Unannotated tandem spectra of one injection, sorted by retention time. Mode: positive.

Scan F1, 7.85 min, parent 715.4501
MZ = [271.0943, 713.1594, 329.2189, 337.1241, 391.1914, 696.4990, 626.7985, 230.9214, 678.8992, 254.1277, 712.1339, 387.1629, 325.2871, 497.2955, 649.5443, 285.1336, 674.4518, 370.3260]
intensity = [1.00, 0.78, 0.68, 0.63, 0.62, 0.62, 0.61, 0.59, 0.57, 0.56, 0.56, 0.54, 0.52, 0.52, 0.52, 0.51, 0.51, 0.49]

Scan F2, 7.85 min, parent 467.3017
MZ = [467.3078, 465.3221, 449.7296, 249.1487, 340.2376, 135.0557, 323.2335, 456.2989, 406.8273, 255.2235, 273.2253, 449.3203, 168.1719, 191.1046, 348.1692, 325.2728, 404.3461, 427.3778]
intensity = [1.00, 0.57, 0.42, 0.39, 0.34, 0.32, 0.32, 0.32, 0.30, 0.30, 0.30, 0.30, 0.28, 0.28, 0.27, 0.27, 0.26, 0.26]

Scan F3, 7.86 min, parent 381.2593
MZ = [381.2626, 213.0232, 342.1825, 379.1568, 143.0893, 231.0545, 153.1576, 379.2537, 270.3149, 379.2847, 275.1995, 363.3271]
intensity = [1.00, 0.34, 0.33, 0.32, 0.30, 0.26, 0.23, 0.20, 0.19, 0.17, 0.12, 0.11]

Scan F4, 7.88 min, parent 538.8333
MZ = [522.2988, 294.2227, 339.2661, 514.6624, 251.1607, 514.9966, 515.3309, 209.1718, 380.0494, 386.6704, 132.9019, 265.2152, 320.8553, 121.1045, 536.3271, 202.9039, 176.1077, 311.2875]
intensity = [1.00, 0.91, 0.86, 0.85, 0.83, 0.81, 0.80, 0.76, 0.76, 0.75, 0.71, 0.71, 0.71, 0.69, 0.69, 0.68, 0.63, 0.61]

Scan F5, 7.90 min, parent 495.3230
MZ = [279.1430, 482.1273, 153.0445, 163.0216, 493.3091, 91.0563, 309.2993, 436.2706, 129.0885, 321.3258, 493.6012, 493.3398, 225.1630, 476.7148, 132.9845, 415.2411, 310.8379, 431.3334]
intensity = [1.00, 0.98, 0.83, 0.83, 0.81, 0.78, 0.78, 0.78, 0.76, 0.76, 0.74, 0.69, 0.67, 0.67, 0.63, 0.63, 0.61, 0.59]

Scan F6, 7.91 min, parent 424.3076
MZ = [313.2792, 205.1297, 424.3140, 366.2585, 264.8456, 195.0680, 382.3574, 422.3650, 403.1668, 161.1338, 381.1985, 422.3018, 229.2009, 325.2732, 328.2306, 356.9180, 367.3144, 359.2493]
intensity = [1.00, 0.72, 0.71, 0.59, 0.52, 0.50, 0.43, 0.43, 0.42, 0.41, 0.38, 0.37, 0.34, 0.33, 0.33, 0.33, 0.33, 0.31]

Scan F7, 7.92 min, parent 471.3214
MZ = [136.8936, 469.3113, 427.4508, 437.4564, 455.4691, 287.2604, 313.3321, 456.4424, 437.5266, 437.4183, 453.4400, 401.2345, 425.3504, 310.3548, 439.4022, 469.4469, 258.0251, 468.4363]
intensity = [1.00, 0.92, 0.81, 0.81, 0.79, 0.77, 0.77, 0.75, 0.73, 0.67, 0.67, 0.65, 0.62, 0.60, 0.58, 0.58, 0.56, 0.56]

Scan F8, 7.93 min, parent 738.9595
MZ = [736.6869, 735.6810, 735.6351, 736.6011, 737.2289, 267.1858, 723.7308, 666.5634, 306.2689, 551.3655, 603.5239, 736.8345, 337.1650, 736.0620, 358.7053, 190.8933, 702.5799, 495.4573]
intensity = [1.00, 0.89, 0.65, 0.37, 0.36, 0.31, 0.27, 0.27, 0.26, 0.26, 0.25, 0.25, 0.23, 0.23, 0.23, 0.22, 0.22, 0.21]

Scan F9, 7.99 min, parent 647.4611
MZ = [527.2917, 161.1012, 481.2499, 639.4348, 505.3787, 561.3106, 535.3294, 579.3846, 509.3393, 459.3588, 645.3748, 235.0933, 577.4020, 471.3159, 473.3317, 640.4623, 366.1561, 576.3774]
intensity = [1.00, 0.98, 0.98, 0.98, 0.96, 0.96, 0.92, 0.91, 0.87, 0.83, 0.83, 0.81, 0.79, 0.77, 0.77, 0.77, 0.74, 0.74]

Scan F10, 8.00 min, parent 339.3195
MZ = [337.1065, 321.3155, 167.1440, 165.9291, 226.7969, 151.1424, 285.2250, 177.1648, 322.3188, 158.0389, 279.2664, 303.3083, 213.1603, 276.2710, 337.2272, 276.2180, 337.1834, 337.2784]
intensity = [1.00, 0.24, 0.20, 0.19, 0.19, 0.18, 0.18, 0.17, 0.17, 0.16, 0.15, 0.15, 0.14, 0.14, 0.14, 0.12, 0.11, 0.11]

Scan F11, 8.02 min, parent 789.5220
MZ = [507.2743, 787.4886, 143.1728, 610.5320, 280.1815, 315.2079, 104.1080, 106.0790, 786.9885, 307.1538, 377.2606, 407.2494, 121.1001, 207.1042, 766.4539, 779.1854, 426.7079, 604.3658]
intensity = [1.00, 0.97, 0.77, 0.75, 0.73, 0.73, 0.71, 0.69, 0.67, 0.66, 0.66, 0.66, 0.64, 0.64, 0.63, 0.63, 0.62, 0.62]

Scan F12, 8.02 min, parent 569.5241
MZ = [551.5261, 423.8348, 437.1815, 97.0509, 313.2462, 567.4119, 552.5224, 351.2925, 119.0847, 509.3342, 174.0612, 499.1512, 321.1831, 499.3488, 567.3666, 531.3253, 566.9117, 413.2440]
intensity = [1.00, 0.98, 0.68, 0.67, 0.62, 0.62, 0.58, 0.55, 0.52, 0.52, 0.51, 0.51, 0.50, 0.49, 0.49, 0.48, 0.48, 0.45]

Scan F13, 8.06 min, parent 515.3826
MZ = [167.0716, 272.2425, 477.4010, 379.8508, 189.1177, 174.1240, 339.2946, 313.2705, 166.0569, 455.3183, 240.9423, 296.9905, 469.3422, 477.3575, 512.9785, 495.3782, 245.1342, 387.0571]
intensity = [1.00, 0.94, 0.86, 0.83, 0.81, 0.79, 0.79, 0.77, 0.73, 0.73, 0.71, 0.71, 0.71, 0.71, 0.71, 0.67, 0.62, 0.62]

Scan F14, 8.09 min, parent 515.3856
MZ = [515.3886, 245.1401, 246.1415, 327.2477, 166.0875, 161.9049, 507.6946, 513.3469, 227.9455, 121.0713, 95.0862, 248.1346, 184.8933, 343.7559, 227.1229, 251.0463, 313.2490, 325.3585]
intensity = [1.00, 0.49, 0.36, 0.34, 0.31, 0.30, 0.29, 0.29, 0.29, 0.28, 0.27, 0.26, 0.25, 0.25, 0.23, 0.23, 0.23, 0.23]

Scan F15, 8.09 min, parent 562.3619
MZ = [562.3620, 430.9108, 559.4123, 525.8099, 560.3826, 388.3107, 542.3685, 344.9193, 303.1858, 302.1782, 541.9932, 314.2749, 352.2360, 223.1213, 556.9128, 554.1357, 345.2224, 421.3011]
intensity = [1.00, 0.49, 0.37, 0.36, 0.35, 0.34, 0.34, 0.32, 0.30, 0.30, 0.30, 0.27, 0.27, 0.26, 0.26, 0.26, 0.24, 0.24]

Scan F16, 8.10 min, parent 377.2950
MZ = [377.2960, 306.8984, 202.0988, 357.9895, 180.1073, 375.2770, 372.1815, 114.1348, 174.1816, 224.0141, 306.6788]
intensity = [1.00, 0.41, 0.35, 0.34, 0.32, 0.26, 0.25, 0.23, 0.18, 0.05, 0.05]

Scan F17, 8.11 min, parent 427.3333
MZ = [427.3390, 425.2148, 129.0542, 162.1329, 411.3635, 114.0902, 211.9725, 350.6724, 389.2838, 409.3435, 109.0969, 145.0911, 255.2326, 235.1595, 267.1737, 359.2068, 295.2432, 336.3163]
intensity = [1.00, 0.13, 0.12, 0.11, 0.09, 0.09, 0.09, 0.09, 0.09, 0.09, 0.09, 0.09, 0.09, 0.08, 0.08, 0.08, 0.08, 0.08]

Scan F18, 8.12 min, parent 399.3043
MZ = [381.3044, 239.2339, 143.0710, 399.3044, 240.2349, 115.0766, 125.0599, 97.0663, 100.0658, 282.2935, 382.3057, 152.1516, 397.2845, 95.0853, 240.2565, 284.9550, 337.3318, 173.1272]
intensity = [1.00, 0.95, 0.85, 0.71, 0.68, 0.55, 0.53, 0.50, 0.46, 0.44, 0.40, 0.34, 0.34, 0.31, 0.28, 0.28, 0.28, 0.27]

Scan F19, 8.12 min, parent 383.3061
MZ = [132.9863, 342.1804, 340.1843, 381.2323, 341.1718, 130.9947, 297.1203, 381.2972, 251.0462, 156.8320, 174.0161, 349.3208, 239.2426, 343.1656, 176.0965, 217.1121, 257.1312, 339.3454]
intensity = [1.00, 0.96, 0.94, 0.94, 0.88, 0.86, 0.86, 0.86, 0.80, 0.78, 0.76, 0.70, 0.66, 0.64, 0.62, 0.60, 0.56, 0.54]

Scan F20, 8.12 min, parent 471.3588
MZ = [471.3562, 469.3556, 365.1308, 333.3372, 419.2241, 469.3134, 171.0644, 145.0672, 171.8541, 107.9193, 252.1765, 423.3174, 468.3631, 406.2607, 457.3882, 428.2786, 160.8631]
intensity = [1.00, 0.49, 0.34, 0.33, 0.32, 0.31, 0.30, 0.28, 0.28, 0.27, 0.27, 0.27, 0.27, 0.24, 0.24, 0.11, 0.05]

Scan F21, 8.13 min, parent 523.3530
MZ = [521.3472, 105.8865, 512.9568, 100.0881, 307.2726, 211.0923, 457.2876, 277.1780, 281.1620, 236.1442, 298.3371, 482.0271, 406.9083, 421.2942, 507.4227, 510.5030, 375.7816, 207.0985]
intensity = [1.00, 0.20, 0.16, 0.15, 0.15, 0.14, 0.14, 0.13, 0.13, 0.13, 0.13, 0.13, 0.12, 0.12, 0.12, 0.11, 0.11, 0.11]

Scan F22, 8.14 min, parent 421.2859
MZ = [419.2690, 419.3179, 305.1341, 408.4836, 182.7862, 379.2931, 147.1197, 282.0571, 313.1795, 195.8639, 405.3440, 272.7128, 418.3091, 302.2172]
intensity = [1.00, 0.95, 0.89, 0.79, 0.70, 0.70, 0.68, 0.67, 0.67, 0.56, 0.47, 0.39, 0.35, 0.30]

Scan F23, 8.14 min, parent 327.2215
MZ = [325.2015, 296.8435, 91.0525, 214.1231, 213.0817, 279.2662, 325.2733, 281.9769, 223.9194, 266.2501, 291.1512, 158.1214]
intensity = [1.00, 0.62, 0.58, 0.51, 0.46, 0.40, 0.39, 0.38, 0.30, 0.28, 0.27, 0.11]

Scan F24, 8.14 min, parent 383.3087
MZ = [383.3089, 239.2311, 359.2042, 218.8113, 381.3114, 166.9716, 319.3062, 367.1734, 363.1760, 127.0771, 381.1443, 154.9885, 340.1941, 381.7235, 255.0809, 349.2402, 258.0361, 271.0948]
intensity = [1.00, 0.18, 0.18, 0.17, 0.16, 0.16, 0.16, 0.14, 0.13, 0.12, 0.12, 0.12, 0.12, 0.12, 0.11, 0.11, 0.11, 0.11]

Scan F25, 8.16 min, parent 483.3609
MZ = [483.3667, 481.3463, 211.0988, 472.0931, 205.1266, 227.1233, 183.1010, 241.2082, 293.2841, 351.0721, 393.3795, 337.3253, 385.9148, 97.0999, 251.2266, 249.1488, 444.1838, 467.3601]
intensity = [1.00, 0.71, 0.15, 0.15, 0.14, 0.13, 0.13, 0.13, 0.13, 0.13, 0.13, 0.12, 0.12, 0.12, 0.12, 0.12, 0.11, 0.11]

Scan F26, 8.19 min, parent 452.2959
MZ = [452.3011, 441.8113, 423.2479, 217.1503, 442.0588, 450.3301, 329.1859, 449.3195, 409.1866, 282.2802, 210.1221, 442.8207, 131.0882, 277.2136, 413.2510, 442.3224, 449.9966, 419.2935]
intensity = [1.00, 0.12, 0.11, 0.10, 0.10, 0.10, 0.09, 0.09, 0.09, 0.08, 0.08, 0.08, 0.08, 0.07, 0.07, 0.07, 0.07, 0.07]

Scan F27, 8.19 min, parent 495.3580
MZ = [205.0892, 226.9491, 294.9390, 493.3351, 313.2771, 105.0971, 443.2522, 475.4106, 133.1035, 493.3731, 201.0052, 493.2550, 455.1011, 479.3331, 206.0880, 323.2366, 457.3117, 481.3354]
intensity = [1.00, 0.96, 0.90, 0.90, 0.82, 0.78, 0.78, 0.76, 0.73, 0.73, 0.71, 0.71, 0.69, 0.69, 0.65, 0.61, 0.61, 0.61]

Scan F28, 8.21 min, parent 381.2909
MZ = [381.2962, 112.9915, 341.1883, 202.9540, 300.1055, 181.0459, 198.1819, 355.1853, 131.1746, 340.1854, 319.3156, 362.3178, 340.8648, 334.9342, 375.9344, 213.8427, 379.1055, 379.2876]
intensity = [1.00, 0.15, 0.07, 0.07, 0.07, 0.06, 0.06, 0.06, 0.06, 0.06, 0.05, 0.05, 0.05, 0.05, 0.04, 0.04, 0.04, 0.04]

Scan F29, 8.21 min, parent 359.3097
MZ = [341.3058, 267.2682, 342.3042, 145.9194, 167.1947, 226.9588, 226.9417, 357.1423, 163.0744, 210.0642, 312.1470, 127.1484, 170.8978, 239.2701, 305.3693, 285.2808, 109.0823, 151.1514]
intensity = [1.00, 0.93, 0.40, 0.26, 0.26, 0.26, 0.25, 0.25, 0.25, 0.22, 0.22, 0.21, 0.21, 0.21, 0.21, 0.20, 0.19, 0.19]

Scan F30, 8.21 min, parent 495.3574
MZ = [495.3624, 226.9510, 381.2968, 424.9814, 382.3054, 338.2718, 217.1941, 237.8161, 493.3298, 305.2163, 411.2785, 221.9572, 270.3110, 335.2731, 411.9932, 145.0959, 493.3961, 138.9176]
intensity = [1.00, 0.30, 0.27, 0.20, 0.20, 0.19, 0.16, 0.16, 0.16, 0.16, 0.16, 0.15, 0.15, 0.15, 0.15, 0.14, 0.14, 0.14]

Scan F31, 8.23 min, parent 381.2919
MZ = [216.8896, 145.9485, 227.0782, 364.2798, 379.2760, 288.1730, 379.3155, 271.1171, 294.2288, 332.3718, 160.0943, 334.8220, 379.6839, 377.1285]
intensity = [1.00, 0.73, 0.73, 0.73, 0.70, 0.64, 0.63, 0.53, 0.53, 0.51, 0.49, 0.47, 0.42, 0.15]

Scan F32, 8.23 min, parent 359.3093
MZ = [267.2712, 341.3075, 342.3124, 268.2740, 131.8825, 286.2762, 313.0450, 319.1740, 267.3029, 285.2780, 105.0319, 268.0290, 249.2665, 97.0978, 267.2085, 252.8853, 123.1211, 125.8815]
intensity = [1.00, 0.81, 0.48, 0.44, 0.36, 0.34, 0.32, 0.32, 0.31, 0.27, 0.26, 0.26, 0.26, 0.25, 0.24, 0.21, 0.21, 0.19]

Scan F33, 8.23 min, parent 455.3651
MZ = [455.3706, 453.3243, 339.2616, 439.3684, 237.1663, 436.2616, 125.0967, 313.2784, 452.8074, 163.9604, 219.1407, 342.2964, 184.9828, 354.1066, 452.3417, 354.3126, 377.0976, 381.3300]
intensity = [1.00, 0.38, 0.29, 0.24, 0.23, 0.23, 0.22, 0.22, 0.22, 0.21, 0.21, 0.21, 0.20, 0.19, 0.18, 0.17, 0.17, 0.16]

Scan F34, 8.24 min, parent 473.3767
MZ = [455.3723, 217.1429, 313.2694, 456.3717, 471.3795, 473.3755, 290.1971, 199.1417, 471.3383, 181.1240, 314.2803, 471.3088, 457.3815, 439.3475, 239.2460, 438.7762, 222.2305, 101.9824]
intensity = [1.00, 0.40, 0.36, 0.29, 0.11, 0.10, 0.10, 0.09, 0.09, 0.08, 0.08, 0.08, 0.08, 0.08, 0.07, 0.07, 0.07, 0.07]

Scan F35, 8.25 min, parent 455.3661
MZ = [123.1104, 319.1962, 163.1412, 131.0864, 201.1048, 453.3331, 180.0786, 327.1932, 389.3640, 354.1150, 369.2666, 211.2380, 387.3283, 356.3245, 315.2896, 199.1339, 439.3947, 330.1449]
intensity = [1.00, 0.92, 0.73, 0.70, 0.67, 0.63, 0.57, 0.57, 0.57, 0.55, 0.53, 0.52, 0.48, 0.47, 0.45, 0.42, 0.30, 0.22]

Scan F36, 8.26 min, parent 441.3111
MZ = [441.3170, 439.3422, 137.1388, 281.1922, 233.1504, 243.2035, 226.9528, 256.2171, 439.4072, 110.9135, 425.3240, 259.1693, 436.1548, 387.1325, 425.3938, 219.2061, 324.7999, 393.3565]
intensity = [1.00, 0.51, 0.25, 0.20, 0.18, 0.17, 0.16, 0.16, 0.16, 0.14, 0.14, 0.13, 0.13, 0.12, 0.11, 0.11, 0.10, 0.10]

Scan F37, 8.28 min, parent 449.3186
MZ = [449.3229, 447.2999, 318.1835, 351.8377, 219.1354, 381.2999, 400.7012, 294.2364, 387.1676, 447.2394, 237.1393, 366.8647, 446.3139, 429.3726, 447.3443, 436.1920, 383.2963, 347.2569]
intensity = [1.00, 0.17, 0.17, 0.15, 0.15, 0.14, 0.13, 0.13, 0.13, 0.12, 0.11, 0.11, 0.10, 0.10, 0.10, 0.09, 0.09, 0.09]

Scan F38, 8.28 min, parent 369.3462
MZ = [369.3464, 367.1278, 367.1660, 243.2111, 133.0971, 219.2061, 161.1416, 313.2959, 301.1767, 109.0994, 257.2248, 233.2172, 92.0581, 106.9522, 147.1198, 201.1810, 259.0540, 367.2557]
intensity = [1.00, 0.43, 0.36, 0.31, 0.27, 0.25, 0.25, 0.25, 0.24, 0.23, 0.23, 0.22, 0.21, 0.21, 0.21, 0.21, 0.18, 0.18]

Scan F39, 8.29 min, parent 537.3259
MZ = [537.3312, 535.3652, 329.0824, 123.0485, 527.3556, 225.1035, 519.3192, 318.1622, 518.4759, 534.8488, 535.2464, 259.1405, 526.8163, 211.1310, 523.3729, 328.3030, 125.0948, 224.0894]
intensity = [1.00, 0.15, 0.14, 0.13, 0.10, 0.10, 0.10, 0.09, 0.09, 0.09, 0.09, 0.09, 0.09, 0.08, 0.08, 0.08, 0.08, 0.08]

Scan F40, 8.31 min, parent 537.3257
MZ = [537.3247, 535.3389, 394.3399, 515.3715, 468.3476, 422.8481, 193.0939, 499.3402, 295.1349, 439.1359, 175.0870, 389.1793, 534.3764, 285.1005, 480.3463, 355.4232, 436.3292, 311.7863]
intensity = [1.00, 0.70, 0.53, 0.49, 0.44, 0.43, 0.40, 0.39, 0.37, 0.36, 0.35, 0.35, 0.35, 0.33, 0.33, 0.32, 0.32, 0.31]

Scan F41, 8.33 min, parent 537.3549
MZ = [535.3901, 201.1282, 535.3723, 487.8018, 223.1419, 490.8044, 447.7975, 109.1156, 200.1003, 289.7932, 463.8339, 516.6669, 534.3866, 447.8312, 185.2153, 265.2465, 488.3910, 502.1931]
intensity = [1.00, 0.82, 0.74, 0.73, 0.67, 0.67, 0.62, 0.58, 0.53, 0.53, 0.53, 0.53, 0.53, 0.52, 0.48, 0.47, 0.47, 0.44]

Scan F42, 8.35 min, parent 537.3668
MZ = [535.3663, 366.7635, 518.5002, 408.7994, 378.8222, 500.4946, 534.2953, 499.3464, 519.4070, 534.3275, 263.1272, 270.2812, 523.2880, 136.0378, 535.3120, 337.1120, 411.7868, 534.3680]
intensity = [1.00, 0.73, 0.65, 0.62, 0.61, 0.59, 0.59, 0.58, 0.56, 0.56, 0.54, 0.54, 0.52, 0.51, 0.51, 0.49, 0.49, 0.49]

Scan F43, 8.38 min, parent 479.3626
MZ = [412.9931, 223.1271, 167.1026, 457.3086, 111.0434, 401.0036, 477.3591, 476.3584, 233.1197, 477.2707, 184.8964, 369.3694, 322.2291, 181.1269, 270.9832, 463.4454, 314.3180, 459.3710]
intensity = [1.00, 0.85, 0.83, 0.83, 0.81, 0.76, 0.74, 0.69, 0.65, 0.65, 0.63, 0.63, 0.61, 0.57, 0.57, 0.56, 0.52, 0.37]

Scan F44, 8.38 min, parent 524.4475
MZ = [507.4336, 521.3837, 169.1932, 133.0831, 409.2843, 483.3517, 330.8427, 161.1035, 170.1966, 508.3643, 269.1482, 522.5809, 253.1611, 264.2305, 135.0998, 421.0529, 522.8807, 522.3574]
intensity = [1.00, 0.35, 0.27, 0.26, 0.26, 0.25, 0.24, 0.24, 0.23, 0.23, 0.22, 0.22, 0.22, 0.22, 0.21, 0.21, 0.21, 0.20]

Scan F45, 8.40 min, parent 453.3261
MZ = [453.3292, 451.3507, 153.0888, 194.2266, 226.9615, 291.7491, 389.2575, 364.8961, 384.2239, 413.2602, 442.8638, 341.2483, 205.1125, 293.0117, 122.0613, 450.3170, 392.3343, 292.2796]
intensity = [1.00, 0.31, 0.25, 0.22, 0.22, 0.22, 0.22, 0.21, 0.21, 0.20, 0.20, 0.20, 0.18, 0.18, 0.17, 0.14, 0.12, 0.12]

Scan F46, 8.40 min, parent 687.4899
MZ = [639.3790, 609.6422, 624.8524, 654.0655, 211.0613, 525.3413, 685.4277, 649.8444, 466.9097, 136.0894, 187.1060, 335.1977, 348.1881, 562.0647, 420.8937, 591.4253, 684.5124, 251.0501]
intensity = [1.00, 0.93, 0.93, 0.85, 0.82, 0.78, 0.77, 0.73, 0.70, 0.68, 0.65, 0.65, 0.65, 0.65, 0.63, 0.63, 0.63, 0.62]

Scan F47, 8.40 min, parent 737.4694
MZ = [735.4579, 530.9720, 125.0991, 187.9537, 224.1368, 285.1608, 505.6575, 123.0462, 447.8959, 572.1985, 323.1730, 580.4456, 734.4069, 351.2924, 356.0987, 365.1242, 569.3264, 713.7343]
intensity = [1.00, 0.44, 0.43, 0.43, 0.43, 0.43, 0.43, 0.42, 0.39, 0.39, 0.39, 0.38, 0.36, 0.35, 0.35, 0.35, 0.35, 0.35]

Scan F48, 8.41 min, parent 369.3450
MZ = [367.1847, 367.1464, 260.0221, 189.1727, 121.0979, 147.1176, 162.1384, 215.1756, 135.1137, 176.1577, 95.0826, 199.2066, 259.2363, 287.2661, 229.1979, 355.8208, 175.1501, 105.0708]
intensity = [1.00, 0.97, 0.84, 0.74, 0.69, 0.66, 0.65, 0.65, 0.61, 0.60, 0.56, 0.56, 0.50, 0.48, 0.47, 0.47, 0.44, 0.42]

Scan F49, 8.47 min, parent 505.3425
MZ = [437.2240, 503.8299, 320.8743, 172.0717, 503.3279, 288.1066, 358.2738, 465.2265, 467.3582, 260.0580, 476.3466, 411.3294, 366.2632, 476.7637, 499.3722, 323.8863, 391.3031, 461.2896]
intensity = [1.00, 0.42, 0.39, 0.37, 0.37, 0.36, 0.36, 0.36, 0.34, 0.32, 0.30, 0.29, 0.28, 0.28, 0.28, 0.26, 0.26, 0.21]

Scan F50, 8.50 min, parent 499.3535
MZ = [226.9530, 464.8184, 459.3206, 415.2783, 489.9342, 249.1494, 465.3635, 497.3679, 111.0855, 339.2737, 362.9413, 184.8914, 497.2569, 497.4034, 209.1144, 496.3874, 460.3146, 495.8199]
intensity = [1.00, 0.93, 0.89, 0.74, 0.74, 0.62, 0.58, 0.58, 0.57, 0.54, 0.53, 0.50, 0.50, 0.49, 0.47, 0.47, 0.46, 0.46]

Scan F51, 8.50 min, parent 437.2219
MZ = [435.3321, 247.1553, 107.0881, 203.1734, 368.3724, 207.2076, 217.1953, 320.8484, 249.1557, 435.3655, 420.3801, 367.8378]
intensity = [1.00, 0.96, 0.74, 0.72, 0.72, 0.70, 0.64, 0.64, 0.60, 0.58, 0.56, 0.12]

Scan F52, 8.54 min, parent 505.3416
MZ = [505.3447, 503.8014, 399.0050, 320.8619, 350.2186, 91.0524, 469.3510, 502.8726, 503.3306, 503.3638, 441.8629, 447.3018, 369.3271, 465.5470, 480.9783, 400.2902, 502.3639, 481.3668]
intensity = [1.00, 0.14, 0.13, 0.12, 0.11, 0.11, 0.11, 0.11, 0.11, 0.10, 0.10, 0.10, 0.10, 0.10, 0.09, 0.09, 0.09, 0.08]

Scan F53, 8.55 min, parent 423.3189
MZ = [423.3241, 421.2325, 358.8606, 365.1201, 421.3365, 141.1201, 158.9682, 365.2875, 382.2870, 225.2435, 363.7447, 421.3754]
intensity = [1.00, 0.28, 0.25, 0.25, 0.25, 0.22, 0.22, 0.22, 0.16, 0.16, 0.15, 0.09]

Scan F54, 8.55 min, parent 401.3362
MZ = [401.3340, 276.2407, 268.9391, 290.2278, 399.0567, 370.2648, 171.1195, 165.0045, 383.3346, 145.0986, 291.2649, 368.1843, 291.0829, 247.2423, 399.2993, 260.2209, 376.1477]
intensity = [1.00, 0.35, 0.31, 0.28, 0.28, 0.27, 0.27, 0.24, 0.24, 0.21, 0.20, 0.19, 0.18, 0.17, 0.08, 0.07, 0.06]

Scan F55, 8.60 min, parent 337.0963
MZ = [266.2729, 310.2874, 168.0329, 139.1200, 223.0952, 261.1661, 262.7833, 133.9065]
intensity = [1.00, 0.90, 0.88, 0.82, 0.73, 0.67, 0.57, 0.12]

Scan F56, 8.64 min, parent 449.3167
MZ = [449.3221, 286.1528, 333.1706, 447.3370, 243.2277, 226.9522, 382.3063, 295.9075, 355.2537, 177.9850, 352.8119, 383.3539, 289.2079, 381.2990, 402.2077, 444.1542]
intensity = [1.00, 0.08, 0.07, 0.07, 0.06, 0.06, 0.05, 0.05, 0.05, 0.04, 0.03, 0.03, 0.03, 0.03, 0.03, 0.03]

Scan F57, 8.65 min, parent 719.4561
MZ = [717.4754, 695.1022, 517.6638, 717.5297, 715.4722, 716.4340, 362.9326, 517.2971, 699.6487, 151.1077, 197.0743, 294.9291, 534.3983, 697.3395, 226.9555, 308.8965, 293.1544, 421.2485]
intensity = [1.00, 0.91, 0.82, 0.81, 0.75, 0.73, 0.70, 0.70, 0.69, 0.67, 0.63, 0.61, 0.61, 0.60, 0.58, 0.58, 0.57, 0.57]

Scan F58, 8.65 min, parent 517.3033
MZ = [449.3266, 515.7997, 464.7612, 450.3132, 155.0775, 515.3311, 226.9582, 357.1807, 311.9157, 277.1443, 407.3252, 219.1378, 452.7863, 443.4414, 505.7776, 449.7675, 335.8827, 385.1837]
intensity = [1.00, 0.32, 0.30, 0.26, 0.25, 0.22, 0.19, 0.18, 0.18, 0.16, 0.16, 0.15, 0.15, 0.15, 0.12, 0.12, 0.11, 0.10]

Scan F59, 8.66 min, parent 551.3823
MZ = [549.3729, 543.3744, 315.3421, 298.3472, 358.2766, 276.1680, 337.0732, 518.1943, 249.1520, 337.1061, 243.1658, 298.1615, 210.1110, 393.2968, 275.1304, 188.0983, 245.2124, 426.4940]
intensity = [1.00, 0.65, 0.49, 0.41, 0.38, 0.37, 0.37, 0.36, 0.35, 0.33, 0.32, 0.32, 0.32, 0.31, 0.29, 0.28, 0.28, 0.27]

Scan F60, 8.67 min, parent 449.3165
MZ = [449.3192, 421.1877, 446.3133, 243.9424, 447.2725, 447.3736, 153.0814, 434.3658, 244.9257, 390.0471, 207.1184, 381.3001, 447.3275, 358.8193, 406.2097, 360.3138]
intensity = [1.00, 0.34, 0.33, 0.32, 0.29, 0.29, 0.25, 0.22, 0.22, 0.22, 0.21, 0.20, 0.20, 0.19, 0.15, 0.11]

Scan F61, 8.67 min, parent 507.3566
MZ = [107.9630, 360.6955, 505.3599, 464.9548, 504.3781, 417.6577, 465.3755, 461.3268, 464.3198, 504.8028, 501.5214, 505.4214, 505.2725, 461.1900, 365.9080, 415.2328, 468.8641, 223.1396]
intensity = [1.00, 0.89, 0.81, 0.77, 0.77, 0.74, 0.72, 0.70, 0.68, 0.68, 0.62, 0.62, 0.60, 0.57, 0.51, 0.51, 0.36, 0.32]

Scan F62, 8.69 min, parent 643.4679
MZ = [641.5991, 387.2318, 640.6028, 625.4694, 455.3755, 483.3747, 255.2239, 640.6481, 227.1235, 369.2319, 255.1349, 484.3656, 143.1086, 456.3900, 486.3892, 643.4717, 369.2567, 641.4474]
intensity = [1.00, 0.93, 0.58, 0.54, 0.53, 0.47, 0.44, 0.44, 0.43, 0.41, 0.37, 0.37, 0.32, 0.32, 0.32, 0.32, 0.31, 0.31]

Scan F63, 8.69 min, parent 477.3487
MZ = [477.3524, 475.8201, 307.2620, 124.9256, 221.1226, 462.3322, 185.1537, 428.3831, 475.3353, 410.0136, 459.3627, 227.1626, 184.0720, 426.0916, 247.7467, 459.3925, 313.0914, 195.0986]
intensity = [1.00, 0.39, 0.21, 0.19, 0.19, 0.18, 0.17, 0.17, 0.17, 0.16, 0.15, 0.15, 0.14, 0.14, 0.13, 0.13, 0.13, 0.12]

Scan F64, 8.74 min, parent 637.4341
MZ = [283.2672, 362.9298, 635.4602, 619.3925, 430.9076, 634.4586, 634.8535, 288.7080, 384.2518, 467.3578, 107.0840, 131.0818, 606.9235, 633.4150, 635.2196, 226.9427, 226.9649, 534.3721]
intensity = [1.00, 0.97, 0.81, 0.60, 0.53, 0.53, 0.48, 0.47, 0.46, 0.46, 0.45, 0.43, 0.43, 0.43, 0.43, 0.42, 0.42, 0.42]

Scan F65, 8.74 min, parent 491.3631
MZ = [488.3342, 491.3686, 488.8383, 489.3317, 358.9783, 271.3245, 489.8372, 268.3036, 338.0173, 151.1057, 242.2825, 314.0680, 331.3177, 381.3001, 489.4056, 337.2748, 469.9818, 218.9293]
intensity = [1.00, 0.81, 0.69, 0.53, 0.22, 0.20, 0.18, 0.17, 0.17, 0.16, 0.15, 0.15, 0.15, 0.15, 0.15, 0.13, 0.13, 0.13]

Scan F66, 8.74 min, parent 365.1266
MZ = [226.9503, 268.7570, 342.1244, 119.1305, 243.1104, 346.9048, 184.8967, 81.0014, 283.9760, 303.0172, 260.2504, 139.1107, 240.1989]
intensity = [1.00, 0.66, 0.65, 0.62, 0.62, 0.62, 0.58, 0.51, 0.49, 0.48, 0.40, 0.22, 0.09]

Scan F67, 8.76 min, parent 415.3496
MZ = [413.2241, 137.1015, 413.3010, 339.3100, 119.0891, 253.1867, 413.3333, 169.0975, 369.2168, 395.3682, 97.0981, 131.0818, 149.0939, 317.2752, 198.1351, 413.3819, 212.1501, 398.3499]
intensity = [1.00, 0.97, 0.63, 0.62, 0.61, 0.56, 0.56, 0.53, 0.53, 0.53, 0.49, 0.49, 0.48, 0.48, 0.44, 0.42, 0.41, 0.31]

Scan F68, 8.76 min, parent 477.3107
MZ = [438.3396, 475.3301, 219.1147, 437.3734, 455.3477, 294.6769, 438.0562, 179.1077, 372.9128, 434.3358, 440.3719, 455.2938, 466.3511, 474.8093, 283.1580, 232.1303, 438.2354, 475.4036]
intensity = [1.00, 0.58, 0.57, 0.56, 0.56, 0.53, 0.53, 0.52, 0.51, 0.51, 0.49, 0.49, 0.49, 0.49, 0.46, 0.44, 0.43, 0.43]

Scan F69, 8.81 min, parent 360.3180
MZ = [173.1408, 242.8029, 226.9543, 163.0750, 90.9774, 201.1892, 163.1055, 215.1873, 158.9684, 156.9796, 294.9535, 358.3106, 83.9840]
intensity = [1.00, 1.00, 0.98, 0.96, 0.94, 0.85, 0.77, 0.75, 0.73, 0.67, 0.67, 0.62, 0.56]

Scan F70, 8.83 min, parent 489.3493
MZ = [489.3513, 233.1116, 487.8223, 395.7832, 120.0225, 222.1446, 234.1180, 451.3138, 487.3151, 264.2497, 486.3622, 470.3685, 423.3326, 435.8961, 451.3815, 256.0605, 263.1217, 487.3450]
intensity = [1.00, 0.50, 0.17, 0.15, 0.15, 0.14, 0.13, 0.13, 0.13, 0.13, 0.12, 0.12, 0.11, 0.11, 0.11, 0.10, 0.10, 0.09]

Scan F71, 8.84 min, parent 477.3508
MZ = [477.3532, 407.2410, 289.2791, 475.3558, 407.3052, 315.1299, 318.0870, 444.3054, 475.3449, 202.1981, 472.5039, 413.2639, 437.3434, 435.7673]
intensity = [1.00, 0.17, 0.15, 0.13, 0.13, 0.13, 0.12, 0.12, 0.12, 0.12, 0.11, 0.11, 0.10, 0.08]

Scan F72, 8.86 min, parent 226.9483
MZ = [158.9621, 145.9520, 112.9262, 226.9462, 223.0472, 209.1166, 158.9982, 184.9882, 189.8848, 191.1760, 112.1344, 138.9554, 200.0725, 160.8911, 212.9070]
intensity = [1.00, 0.35, 0.32, 0.32, 0.29, 0.28, 0.27, 0.27, 0.26, 0.26, 0.22, 0.20, 0.18, 0.16, 0.11]

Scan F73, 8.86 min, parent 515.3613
MZ = [509.8816, 389.8933, 513.3541, 513.2714, 480.3801, 261.1508, 184.8935, 242.9235, 495.4019, 513.5916, 452.3713, 474.3356, 112.8648, 233.1196, 449.3496, 513.3886, 492.6635, 510.7898]
intensity = [1.00, 0.98, 0.92, 0.91, 0.85, 0.83, 0.77, 0.70, 0.68, 0.68, 0.64, 0.51, 0.49, 0.47, 0.47, 0.47, 0.34, 0.28]

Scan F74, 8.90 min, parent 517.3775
MZ = [515.4626, 515.4930, 234.1623, 345.3020, 261.1935, 381.3746, 383.2701, 445.0740, 515.5539, 233.1689, 255.2983, 121.0387, 382.9038, 469.4922, 115.9427, 489.5728, 216.9664, 227.0153]
intensity = [1.00, 0.43, 0.39, 0.36, 0.34, 0.34, 0.32, 0.31, 0.31, 0.30, 0.29, 0.25, 0.25, 0.25, 0.24, 0.23, 0.22, 0.22]

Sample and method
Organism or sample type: Homo sapiens
Instrument: maXis
Clinical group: healthy
Material: skin swab
Method: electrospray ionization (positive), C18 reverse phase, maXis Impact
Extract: ethanol-water (1:1)
Dataset: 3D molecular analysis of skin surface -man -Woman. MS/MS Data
